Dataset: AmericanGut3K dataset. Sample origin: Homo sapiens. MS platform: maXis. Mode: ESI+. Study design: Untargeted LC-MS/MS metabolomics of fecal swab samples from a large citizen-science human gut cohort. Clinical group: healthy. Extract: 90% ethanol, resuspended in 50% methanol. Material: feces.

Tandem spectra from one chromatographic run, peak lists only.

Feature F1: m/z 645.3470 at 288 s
peakList:
  83.081: 5
  117.090: 5
  131.068: 5
  134.088: 5
  144.090: 4
  164.923: 5
  215.125: 8
  254.100: 5
  298.170: 4
  300.139: 5
  327.352: 5
  335.101: 5
  355.251: 6
  375.138: 4
  377.043: 5
  389.232: 4
  463.239: 6
  495.729: 5
  527.244: 5
  540.239: 4
  543.541: 4
  564.176: 4
  598.721: 5
  609.846: 4
  627.076: 6
  627.740: 4
  643.298: 6
  645.343: 100

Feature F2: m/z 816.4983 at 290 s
peakList:
  121.101: 6
  147.067: 5
  149.019: 5
  177.109: 7
  197.116: 5
  215.129: 100
  241.145: 6
  251.127: 6
  253.156: 6
  259.155: 9
  270.843: 6
  303.179: 15
  330.761: 6
  345.286: 6
  363.176: 6
  365.066: 6
  442.450: 8
  482.999: 5
  622.338: 6
  665.572: 6
  671.370: 5
  749.132: 8
  755.330: 6
  764.981: 7
  792.938: 6
  807.949: 6
  814.448: 7
  816.499: 52

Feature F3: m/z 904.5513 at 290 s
peakList:
  131.085: 12
  143.074: 6
  177.116: 9
  215.128: 100
  216.126: 10
  229.192: 6
  249.117: 6
  259.157: 20
  347.202: 7
  368.716: 8
  377.140: 7
  381.231: 7
  382.167: 6
  485.958: 6
  620.228: 6
  656.367: 6
  657.401: 7
  661.356: 6
  685.916: 6
  713.763: 7
  752.347: 8
  766.313: 8
  784.793: 6
  808.308: 7
  821.570: 9
  832.929: 6
  902.391: 8
  904.551: 90

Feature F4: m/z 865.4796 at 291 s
peakList:
  127.114: 5
  133.084: 5
  175.102: 6
  177.116: 5
  198.113: 6
  215.129: 13
  216.132: 10
  259.154: 10
  261.152: 6
  276.873: 5
  287.148: 7
  291.135: 5
  312.162: 4
  348.198: 6
  435.101: 5
  459.135: 5
  465.202: 5
  621.247: 4
  720.752: 5
  722.783: 5
  725.238: 9
  768.235: 8
  775.307: 4
  785.377: 5
  861.525: 12
  862.316: 5
  863.485: 6
  865.481: 100

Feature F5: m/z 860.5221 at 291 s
peakList:
  133.089: 34
  156.087: 19
  166.084: 12
  169.103: 12
  205.116: 13
  215.126: 64
  217.129: 13
  259.154: 16
  289.150: 13
  309.172: 13
  373.233: 15
  409.206: 18
  414.140: 15
  419.173: 15
  438.212: 15
  439.308: 16
  465.005: 16
  503.270: 12
  558.243: 21
  635.181: 14
  719.409: 14
  784.865: 12
  824.127: 13
  844.455: 13
  845.770: 12
  857.331: 38
  858.339: 16
  860.518: 100

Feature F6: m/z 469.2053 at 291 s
peakList:
  91.050: 9
  101.057: 6
  105.070: 6
  119.080: 8
  147.117: 13
  160.120: 4
  165.121: 4
  204.108: 4
  217.135: 4
  227.139: 6
  237.137: 4
  241.152: 4
  304.850: 4
  311.177: 5
  349.135: 4
  353.159: 6
  403.886: 5
  407.207: 10
  409.171: 11
  442.148: 6
  447.180: 5
  449.552: 5
  466.141: 5
  466.213: 4
  466.246: 5
  467.156: 7
  467.233: 35
  469.206: 100

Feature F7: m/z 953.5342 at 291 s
peakList:
  177.121: 7
  200.119: 10
  215.129: 20
  216.135: 14
  259.150: 13
  291.044: 8
  304.185: 11
  327.126: 7
  389.202: 7
  398.289: 9
  477.990: 8
  549.239: 11
  559.220: 7
  649.362: 8
  752.152: 7
  804.342: 9
  835.469: 7
  884.461: 7
  892.902: 8
  895.477: 8
  905.699: 8
  949.400: 7
  949.601: 15
  950.429: 9
  950.526: 9
  950.573: 14
  951.440: 14
  953.533: 100

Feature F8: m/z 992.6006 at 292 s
peakList:
  87.042: 8
  133.082: 11
  149.018: 14
  179.082: 7
  200.141: 7
  215.129: 100
  216.132: 16
  241.137: 9
  253.163: 7
  383.255: 10
  391.086: 10
  398.938: 7
  435.254: 11
  455.191: 9
  456.255: 7
  461.273: 15
  490.274: 8
  493.232: 7
  525.293: 10
  544.276: 9
  630.710: 8
  752.277: 9
  766.267: 8
  771.814: 9
  815.189: 9
  937.068: 14
  973.344: 9
  992.591: 47

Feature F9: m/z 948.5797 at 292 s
peakList:
  137.059: 8
  155.068: 21
  172.102: 7
  197.108: 8
  215.128: 100
  216.134: 7
  220.076: 9
  227.175: 7
  241.149: 7
  259.152: 15
  271.014: 7
  272.191: 6
  279.107: 6
  303.189: 12
  304.189: 6
  391.170: 6
  397.240: 7
  405.192: 8
  447.300: 7
  501.167: 7
  605.339: 7
  621.211: 11
  623.029: 6
  644.327: 7
  744.086: 7
  799.873: 10
  876.362: 8
  948.586: 26

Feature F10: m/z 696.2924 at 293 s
peakList:
  166.051: 14
  169.099: 16
  170.115: 18
  171.118: 15
  200.019: 16
  246.975: 15
  253.162: 25
  276.080: 23
  305.062: 16
  375.212: 17
  377.165: 21
  394.268: 16
  471.167: 15
  474.271: 15
  566.239: 15
  569.981: 16
  575.217: 18
  575.252: 27
  580.273: 16
  595.289: 18
  606.256: 15
  635.267: 92
  636.285: 19
  637.279: 23
  677.239: 16
  677.304: 19
  694.331: 19
  696.289: 100

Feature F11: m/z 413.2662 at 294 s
peakList:
  79.020: 3
  113.963: 3
  123.117: 3
  143.013: 3
  155.085: 3
  173.127: 3
  197.070: 3
  211.011: 3
  233.167: 4
  239.068: 3
  272.098: 3
  273.027: 3
  276.999: 3
  277.178: 3
  291.157: 3
  295.153: 5
  307.190: 3
  311.231: 3
  319.225: 3
  331.016: 4
  339.220: 3
  351.172: 3
  351.213: 4
  394.243: 4
  411.196: 10
  411.255: 5
  411.296: 5
  413.267: 100

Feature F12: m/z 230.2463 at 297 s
peakList:
  82.108: 6
  95.083: 7
  151.145: 7
  169.121: 10
  184.170: 10
  225.929: 6
  230.250: 100

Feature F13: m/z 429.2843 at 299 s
peakList:
  107.081: 4
  117.072: 6
  119.084: 5
  133.064: 21
  161.094: 4
  189.096: 9
  213.163: 4
  276.315: 6
  278.994: 4
  279.116: 3
  284.210: 5
  286.192: 4
  291.159: 3
  303.185: 6
  307.186: 6
  324.253: 5
  327.183: 6
  338.069: 6
  339.232: 4
  353.129: 7
  371.147: 5
  382.333: 4
  387.234: 11
  391.146: 14
  395.298: 5
  409.169: 4
  412.288: 4
  429.283: 100

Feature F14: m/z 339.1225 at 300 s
peakList:
  99.079: 4
  119.046: 10
  121.064: 6
  131.046: 13
  137.062: 9
  138.060: 6
  145.029: 27
  147.044: 100
  148.047: 8
  149.057: 5
  151.041: 9
  151.074: 19
  177.055: 57
  189.054: 6
  195.084: 19
  219.062: 8
  223.073: 20
  243.078: 5
  245.077: 5
  255.100: 92
  256.103: 15
  276.999: 5
  279.154: 9
  299.161: 11
  315.018: 4
  317.177: 26
  337.164: 9
  339.124: 78

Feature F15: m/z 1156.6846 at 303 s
peakList:
  131.089: 10
  155.072: 16
  197.128: 9
  214.079: 12
  281.188: 9
  282.158: 10
  354.936: 9
  425.237: 46
  443.255: 32
  444.249: 11
  446.234: 10
  538.320: 40
  541.287: 10
  583.338: 13
  585.280: 9
  601.357: 15
  669.419: 18
  671.444: 15
  752.433: 9
  765.414: 11
  814.445: 10
  858.457: 11
  859.491: 10
  945.493: 11
  945.551: 20
  1106.460: 11
  1139.697: 16
  1156.685: 100

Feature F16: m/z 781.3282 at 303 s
peakList:
  131.071: 8
  154.087: 12
  181.103: 12
  192.089: 8
  195.118: 10
  196.132: 11
  209.128: 12
  210.112: 8
  221.137: 12
  225.166: 9
  232.127: 9
  247.118: 9
  272.103: 8
  279.165: 22
  313.196: 10
  357.295: 10
  363.145: 10
  414.091: 8
  421.200: 9
  463.258: 8
  542.248: 11
  569.230: 10
  661.300: 14
  721.292: 12
  722.230: 10
  738.892: 13
  779.461: 15
  781.324: 100

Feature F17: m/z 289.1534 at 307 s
peakList:
  115.076: 11
  116.071: 13
  133.099: 8
  138.969: 9
  210.180: 6
  232.085: 10
  242.252: 9
  243.246: 8
  252.060: 11
  267.151: 10
  270.237: 5
  289.155: 100

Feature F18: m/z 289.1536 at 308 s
peakList:
  111.082: 4
  116.070: 12
  120.965: 8
  126.128: 4
  210.232: 6
  215.051: 4
  242.250: 15
  289.155: 100

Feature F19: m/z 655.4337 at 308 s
peakList:
  98.983: 8
  145.102: 7
  147.117: 11
  149.130: 6
  161.131: 8
  171.115: 3
  199.145: 5
  201.165: 4
  209.132: 5
  213.164: 6
  243.140: 5
  269.185: 4
  270.930: 4
  307.239: 4
  325.252: 47
  326.256: 13
  327.262: 5
  329.199: 6
  335.236: 10
  353.246: 22
  354.252: 4
  371.257: 100
  372.262: 27
  373.274: 4
  389.268: 58
  390.277: 15
  653.279: 4
  655.431: 17

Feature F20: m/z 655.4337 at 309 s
peakList:
  81.069: 5
  98.982: 13
  145.099: 7
  147.115: 9
  149.131: 5
  165.123: 3
  199.150: 8
  209.152: 3
  213.161: 6
  229.160: 3
  245.156: 4
  307.245: 8
  308.235: 3
  325.253: 64
  326.254: 15
  329.196: 11
  335.239: 10
  343.129: 5
  353.249: 27
  354.252: 8
  371.258: 100
  372.259: 28
  373.264: 8
  374.269: 3
  389.268: 62
  390.268: 12
  391.276: 4
  655.440: 16

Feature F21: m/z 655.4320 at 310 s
peakList:
  98.985: 21
  145.098: 5
  147.115: 9
  149.130: 8
  159.119: 7
  165.126: 8
  172.956: 5
  189.159: 6
  197.133: 6
  209.154: 6
  267.195: 10
  269.175: 8
  307.240: 7
  325.250: 43
  326.253: 10
  327.214: 11
  329.197: 18
  336.235: 6
  353.248: 14
  354.245: 7
  357.147: 15
  371.256: 100
  372.261: 26
  373.260: 9
  389.270: 55
  390.275: 20
  653.280: 10
  655.435: 13

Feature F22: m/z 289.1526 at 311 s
peakList:
  99.044: 5
  116.069: 12
  131.082: 5
  169.157: 6
  201.123: 4
  205.032: 6
  212.983: 4
  213.144: 4
  214.115: 4
  253.176: 4
  270.244: 4
  275.898: 6
  285.190: 4
  289.151: 100

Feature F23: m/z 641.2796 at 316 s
peakList:
  114.093: 5
  129.070: 7
  144.082: 5
  146.094: 5
  149.096: 5
  178.083: 5
  193.151: 7
  199.147: 33
  200.147: 9
  222.112: 6
  256.848: 5
  313.267: 9
  343.135: 6
  351.214: 5
  375.141: 5
  401.187: 5
  415.255: 6
  434.761: 5
  461.205: 5
  462.209: 6
  521.232: 27
  581.181: 5
  581.264: 30
  582.254: 14
  583.284: 7
  619.282: 5
  639.296: 30
  641.278: 100

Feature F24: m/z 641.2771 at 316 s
peakList:
  117.071: 6
  129.074: 6
  131.083: 5
  133.088: 6
  143.089: 6
  145.099: 6
  171.118: 13
  199.147: 43
  200.148: 4
  259.172: 4
  327.180: 4
  339.191: 4
  401.186: 7
  459.239: 5
  461.230: 6
  519.249: 7
  521.236: 14
  522.244: 9
  579.284: 11
  581.258: 29
  582.209: 4
  582.270: 12
  608.745: 5
  638.264: 5
  638.370: 5
  639.294: 29
  639.351: 4
  641.277: 100

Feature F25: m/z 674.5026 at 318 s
peakList:
  89.059: 21
  117.089: 51
  131.070: 26
  133.094: 24
  147.116: 26
  175.136: 24
  177.114: 54
  199.123: 27
  199.150: 23
  233.177: 42
  247.155: 25
  253.224: 36
  255.171: 29
  337.306: 23
  357.132: 33
  358.151: 26
  375.213: 29
  377.155: 34
  431.245: 26
  435.248: 24
  485.148: 22
  495.260: 28
  651.239: 23
  657.467: 23
  671.358: 31
  671.401: 22
  672.329: 24
  674.512: 100

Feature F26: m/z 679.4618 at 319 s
peakList:
  107.084: 2
  133.089: 2
  171.117: 2
  177.119: 2
  197.123: 2
  281.204: 2
  291.217: 2
  320.160: 2
  353.229: 2
  357.147: 2
  372.974: 3
  459.665: 2
  494.801: 2
  498.226: 2
  499.823: 2
  505.282: 2
  547.206: 2
  557.311: 2
  563.293: 2
  570.285: 2
  617.357: 2
  651.435: 2
  675.782: 2
  676.515: 3
  676.803: 3
  677.249: 2
  677.364: 2
  679.463: 100

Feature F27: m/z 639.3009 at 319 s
peakList:
  117.067: 13
  128.061: 17
  129.049: 14
  131.087: 11
  157.100: 20
  172.122: 10
  199.146: 43
  259.165: 26
  313.274: 12
  319.187: 17
  325.253: 12
  331.191: 12
  332.194: 10
  341.181: 11
  359.206: 9
  369.146: 12
  371.171: 19
  379.239: 10
  399.208: 14
  461.222: 9
  519.267: 15
  521.231: 22
  559.276: 30
  579.276: 37
  580.287: 21
  581.262: 34
  637.272: 17
  639.292: 100

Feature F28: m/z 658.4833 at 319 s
peakList:
  80.051: 15
  99.081: 11
  117.090: 80
  118.094: 14
  133.060: 11
  133.084: 16
  154.991: 11
  175.130: 100
  176.134: 11
  217.144: 11
  233.172: 77
  234.167: 10
  243.180: 15
  268.110: 13
  291.217: 38
  349.185: 10
  353.185: 10
  407.306: 26
  430.282: 11
  441.268: 11
  540.285: 11
  571.346: 11
  591.660: 11
  595.853: 10
  617.624: 14
  655.284: 31
  655.335: 20
  656.328: 25

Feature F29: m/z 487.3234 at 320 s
peakList:
  95.084: 18
  129.070: 12
  131.086: 19
  133.090: 15
  147.080: 11
  175.143: 14
  195.010: 11
  215.155: 12
  215.181: 35
  231.171: 11
  247.171: 27
  278.001: 10
  308.149: 10
  352.143: 11
  363.128: 10
  367.102: 14
  371.234: 12
  387.147: 10
  405.146: 12
  413.257: 36
  413.978: 12
  419.179: 20
  419.499: 10
  426.128: 20
  444.155: 39
  445.276: 15
  461.187: 12
  487.324: 100

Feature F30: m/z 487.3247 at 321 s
peakList:
  97.102: 8
  116.985: 9
  121.103: 14
  155.095: 9
  157.096: 8
  163.078: 9
  179.107: 9
  215.175: 9
  216.188: 8
  229.161: 13
  247.162: 9
  249.046: 13
  293.209: 15
  353.237: 19
  363.219: 10
  366.285: 10
  374.283: 11
  383.150: 8
  413.256: 22
  419.184: 10
  426.135: 12
  437.163: 9
  437.198: 9
  444.145: 40
  460.193: 8
  462.192: 9
  484.990: 9
  487.319: 100

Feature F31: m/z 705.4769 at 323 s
peakList:
  115.049: 3
  121.103: 4
  141.095: 3
  147.117: 4
  161.131: 4
  163.152: 3
  173.134: 3
  174.072: 3
  177.112: 3
  177.165: 3
  181.123: 3
  187.150: 3
  201.155: 3
  215.188: 3
  229.192: 4
  243.211: 3
  247.168: 4
  275.197: 3
  297.256: 3
  339.274: 4
  340.269: 3
  357.050: 3
  357.277: 100
  358.282: 32
  359.276: 4
  371.195: 3
  375.289: 14
  405.180: 3

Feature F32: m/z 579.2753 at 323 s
peakList:
  91.056: 8
  95.087: 8
  102.067: 8
  146.108: 8
  159.118: 10
  191.180: 7
  197.138: 8
  201.171: 8
  216.178: 10
  217.115: 9
  235.167: 7
  243.146: 7
  255.161: 11
  279.056: 8
  314.138: 8
  327.161: 7
  337.237: 12
  399.158: 9
  459.228: 16
  460.249: 10
  503.356: 7
  519.255: 21
  520.265: 10
  521.267: 9
  563.368: 11
  576.784: 8
  577.393: 11
  579.280: 100

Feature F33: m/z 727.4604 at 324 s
peakList:
  89.059: 5
  160.119: 2
  169.099: 3
  177.115: 2
  201.147: 2
  220.145: 3
  235.010: 3
  299.228: 2
  337.098: 2
  339.277: 3
  349.706: 2
  359.273: 3
  410.317: 2
  413.265: 13
  414.269: 4
  415.282: 100
  416.283: 9
  433.289: 17
  434.296: 8
  487.234: 3
  548.250: 2
  645.343: 2
  664.314: 3
  665.312: 3
  667.297: 3
  721.306: 2
  724.318: 3
  725.334: 14

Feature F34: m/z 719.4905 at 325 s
peakList:
  144.077: 4
  145.101: 8
  157.080: 5
  161.127: 6
  169.103: 5
  203.142: 5
  203.179: 4
  221.157: 5
  225.164: 6
  229.195: 5
  243.215: 5
  247.158: 4
  281.190: 6
  285.187: 8
  301.174: 5
  337.252: 10
  355.268: 23
  356.267: 16
  357.278: 100
  358.281: 26
  359.282: 7
  371.159: 6
  373.271: 27
  374.274: 6
  375.296: 6
  410.327: 6
  423.189: 4
  645.305: 5

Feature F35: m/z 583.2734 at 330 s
peakList:
  93.067: 4
  98.996: 3
  131.086: 5
  143.086: 3
  145.103: 5
  159.118: 9
  175.096: 3
  177.110: 6
  201.164: 11
  276.189: 4
  283.169: 5
  325.196: 3
  341.210: 4
  401.235: 5
  403.202: 14
  404.209: 7
  461.246: 12
  462.264: 7
  463.231: 15
  521.272: 15
  522.272: 6
  523.256: 20
  524.261: 10
  525.290: 5
  580.284: 4
  581.217: 3
  581.290: 77
  583.274: 100

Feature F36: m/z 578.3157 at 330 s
peakList:
  105.066: 59
  121.102: 60
  131.083: 95
  157.098: 39
  173.134: 100
  185.133: 52
  199.142: 34
  201.164: 58
  202.160: 44
  259.205: 55
  261.185: 77
  275.197: 38
  275.235: 45
  282.181: 36
  319.220: 44
  322.220: 62
  341.208: 35
  347.203: 34
  382.239: 51
  401.232: 74
  439.158: 37
  439.265: 53
  441.258: 52
  499.288: 77
  501.269: 97
  502.283: 50
  521.267: 87
  578.323: 60

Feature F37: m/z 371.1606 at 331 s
peakList:
  95.081: 10
  117.073: 7
  145.026: 17
  151.036: 7
  161.059: 10
  173.041: 12
  177.053: 21
  177.170: 7
  185.029: 7
  189.161: 6
  197.024: 7
  199.144: 8
  210.062: 6
  241.171: 7
  251.196: 9
  285.115: 14
  310.188: 8
  324.288: 10
  328.205: 21
  329.195: 10
  334.266: 8
  346.217: 18
  347.205: 8
  358.375: 11
  369.134: 14
  369.185: 8
  369.259: 8
  371.162: 100

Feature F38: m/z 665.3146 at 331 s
peakList:
  113.056: 10
  121.099: 8
  128.061: 7
  131.085: 13
  155.085: 11
  161.081: 10
  168.092: 7
  169.122: 10
  169.998: 7
  221.144: 7
  227.177: 10
  229.144: 8
  281.172: 8
  283.177: 7
  321.132: 9
  345.257: 11
  357.140: 18
  365.171: 7
  365.210: 9
  463.345: 9
  465.283: 8
  526.295: 8
  545.265: 12
  546.278: 8
  585.334: 9
  607.321: 10
  663.450: 9
  665.321: 100

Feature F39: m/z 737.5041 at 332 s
peakList:
  89.060: 9
  98.023: 6
  111.045: 7
  129.068: 6
  143.082: 7
  159.120: 8
  165.017: 7
  169.093: 7
  185.093: 6
  208.133: 10
  256.304: 6
  297.183: 14
  344.213: 6
  370.727: 6
  371.139: 9
  425.162: 8
  448.058: 6
  615.284: 8
  620.279: 7
  657.314: 9
  679.286: 11
  679.328: 9
  699.302: 11
  726.415: 7
  734.997: 7
  735.325: 6
  735.437: 7
  737.505: 100

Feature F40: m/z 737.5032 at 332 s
peakList:
  79.056: 3
  109.027: 3
  117.090: 2
  143.070: 3
  173.135: 3
  205.063: 3
  209.145: 2
  211.106: 4
  223.149: 3
  235.184: 3
  297.180: 6
  315.194: 3
  411.173: 2
  443.268: 2
  489.301: 3
  501.258: 2
  566.286: 3
  594.330: 2
  599.238: 3
  600.352: 3
  680.282: 3
  681.300: 2
  717.308: 3
  734.356: 2
  734.459: 4
  734.578: 2
  735.465: 3
  737.505: 100

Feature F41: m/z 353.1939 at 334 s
peakList:
  79.021: 1
  81.069: 2
  83.007: 1
  95.084: 3
  107.078: 1
  119.088: 1
  123.114: 1
  128.141: 1
  132.082: 1
  139.141: 1
  151.147: 1
  169.151: 1
  185.028: 1
  211.179: 1
  233.161: 1
  234.153: 1
  293.170: 14
  294.169: 1
  295.198: 1
  295.282: 1
  313.199: 1
  314.195: 1
  331.199: 2
  331.672: 1
  341.138: 1
  351.170: 1
  351.217: 7
  353.195: 100

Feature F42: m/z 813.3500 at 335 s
peakList:
  121.103: 4
  166.064: 4
  169.123: 7
  170.122: 6
  181.104: 5
  215.124: 10
  232.142: 5
  251.178: 15
  309.223: 5
  311.198: 11
  341.056: 4
  393.206: 5
  559.389: 4
  571.267: 5
  576.347: 5
  633.301: 5
  689.310: 5
  691.342: 8
  693.306: 10
  694.304: 5
  749.282: 4
  751.350: 19
  752.361: 5
  753.328: 25
  754.325: 6
  754.374: 4
  811.369: 40
  813.352: 100

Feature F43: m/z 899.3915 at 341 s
peakList:
  119.089: 4
  155.082: 6
  167.083: 4
  183.116: 5
  199.151: 3
  208.120: 5
  210.143: 4
  215.128: 3
  283.178: 3
  337.220: 9
  458.252: 4
  599.275: 5
  657.327: 4
  719.345: 4
  811.362: 4
  818.404: 5
  821.617: 4
  835.386: 4
  837.376: 6
  838.130: 4
  839.390: 6
  840.376: 7
  895.411: 7
  896.400: 5
  896.447: 4
  897.406: 26
  897.501: 4
  899.396: 100

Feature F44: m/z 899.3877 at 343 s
peakList:
  133.070: 5
  133.088: 8
  155.087: 6
  169.104: 7
  207.114: 5
  208.126: 5
  209.129: 8
  222.134: 6
  277.198: 7
  295.727: 6
  327.215: 6
  337.217: 18
  338.232: 10
  398.244: 5
  411.205: 6
  479.242: 7
  539.269: 6
  599.308: 5
  717.373: 6
  719.366: 5
  779.343: 7
  820.598: 6
  839.386: 13
  895.428: 7
  896.438: 5
  896.529: 6
  897.412: 55
  899.390: 100

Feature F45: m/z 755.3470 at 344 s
peakList:
  119.086: 5
  129.070: 6
  133.083: 7
  143.086: 5
  217.120: 5
  279.212: 6
  295.151: 5
  373.987: 9
  395.223: 6
  419.182: 5
  453.267: 9
  455.240: 10
  633.321: 8
  634.320: 8
  635.314: 10
  636.310: 9
  641.705: 5
  693.349: 10
  694.353: 10
  695.327: 24
  696.328: 10
  697.332: 7
  751.360: 15
  752.373: 10
  752.486: 6
  753.368: 60
  753.503: 6
  755.350: 100

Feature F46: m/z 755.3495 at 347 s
peakList:
  107.087: 7
  121.100: 13
  171.113: 11
  173.131: 7
  183.105: 7
  185.132: 9
  195.092: 6
  395.216: 8
  453.250: 7
  455.241: 11
  513.300: 12
  515.255: 9
  567.594: 6
  573.306: 7
  574.314: 7
  575.286: 8
  634.335: 9
  635.296: 14
  636.314: 8
  693.341: 20
  694.358: 12
  695.333: 24
  696.347: 12
  739.524: 6
  752.378: 6
  753.364: 49
  753.459: 8
  755.352: 100

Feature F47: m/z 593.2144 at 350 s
peakList:
  89.059: 5
  111.119: 4
  115.077: 4
  119.084: 8
  133.087: 14
  151.080: 3
  173.129: 4
  188.102: 5
  213.112: 4
  236.177: 3
  255.139: 4
  273.136: 5
  273.184: 3
  293.040: 3
  368.210: 3
  395.294: 4
  475.264: 4
  490.288: 3
  511.292: 6
  512.287: 8
  512.416: 4
  513.405: 4
  527.316: 4
  584.669: 4
  590.426: 5
  591.215: 100
  591.383: 4
  593.213: 88

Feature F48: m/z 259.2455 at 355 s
peakList:
  86.059: 2
  212.241: 8
  213.245: 5
  230.247: 100
  231.252: 14
  240.232: 47
  241.241: 8
  259.246: 44

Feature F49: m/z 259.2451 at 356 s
peakList:
  87.067: 2
  212.237: 12
  230.248: 100
  231.250: 17
  232.250: 2
  240.230: 42
  241.234: 4
  259.246: 30

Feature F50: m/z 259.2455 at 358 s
peakList:
  86.059: 3
  212.235: 9
  213.238: 3
  230.247: 100
  231.249: 18
  240.231: 46
  241.237: 7
  259.247: 24

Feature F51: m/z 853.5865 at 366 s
peakList:
  117.090: 4
  124.079: 2
  133.084: 2
  155.099: 2
  159.122: 2
  215.118: 2
  222.141: 2
  247.218: 2
  289.757: 2
  452.263: 2
  453.243: 3
  553.263: 2
  613.293: 3
  630.343: 2
  665.632: 2
  712.655: 2
  725.365: 2
  731.112: 2
  793.376: 2
  794.389: 2
  795.427: 2
  824.026: 2
  849.467: 2
  849.633: 3
  850.494: 3
  850.643: 3
  851.465: 4
  853.589: 100
